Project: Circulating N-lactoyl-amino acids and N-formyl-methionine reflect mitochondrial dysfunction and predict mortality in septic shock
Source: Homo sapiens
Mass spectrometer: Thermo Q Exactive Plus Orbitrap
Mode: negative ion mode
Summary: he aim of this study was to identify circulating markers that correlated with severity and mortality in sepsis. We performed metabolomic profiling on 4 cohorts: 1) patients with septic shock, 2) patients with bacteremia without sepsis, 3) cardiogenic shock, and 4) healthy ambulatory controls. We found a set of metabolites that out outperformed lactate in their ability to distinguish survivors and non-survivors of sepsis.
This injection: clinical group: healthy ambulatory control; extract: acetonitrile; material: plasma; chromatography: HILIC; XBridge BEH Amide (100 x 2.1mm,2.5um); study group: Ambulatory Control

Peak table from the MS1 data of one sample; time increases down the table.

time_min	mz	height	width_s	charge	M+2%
3.24	300.749	6.5e4	9	-	-
3.24	327.067	6.4e4	9	-	-
3.24	128.999	6.1e4	11	-	-
3.24	281.195	5.9e4	7	-	-
3.24	545.261	5.4e4	9	-	-
3.24	167.002	5.2e4	14	-	-
3.24	303.048	5.0e4	11	-	-
3.24	222.077	4.9e4	14	-	-
3.24	126.020	4.7e4	11	-	-
3.24	207.087	4.4e4	14	-	-
3.24	170.829	4.3e4	13	-	-
3.24	276.514	4.0e4	5	-	-
3.26	176.039	6.4e5	12	-	-
3.26	108.902	6.0e5	14	-	-
3.26	132.868	3.8e5	46	-	-
3.26	123.902	3.7e5	19	-	-
3.26	145.014	3.6e5	13	-	-
3.26	160.842	3.5e5	23	-	-
3.26	326.759	3.4e5	11	-	-
3.26	261.087	3.0e5	7	-	-
3.26	255.135	2.9e5	14	-	-
3.26	219.037	2.5e5	9	-	-
3.26	439.161	2.0e5	13	1	-
3.26	329.152	1.7e5	9	-	-
3.26	255.087	1.5e5	12	-	-
3.26	159.030	1.5e5	15	-	-
3.26	257.078	1.4e5	10	-	-
3.26	384.718	1.4e5	10	-	-
3.26	383.013	1.2e5	7	-	-
3.26	330.754	1.1e5	9	-	-
3.26	402.689	9.0e4	9	-	-
3.26	186.077	8.9e4	12	-	-
3.26	297.063	8.4e4	5	-	-
3.26	302.065	8.4e4	8	-	-
3.26	217.012	8.4e4	12	-	-
3.26	518.606	8.3e4	9	-	-
3.26	388.713	7.5e4	9	-	-
3.26	458.651	7.5e4	11	-	-
3.26	200.986	7.4e4	14	-	-
3.26	335.038	7.3e4	6	-	-
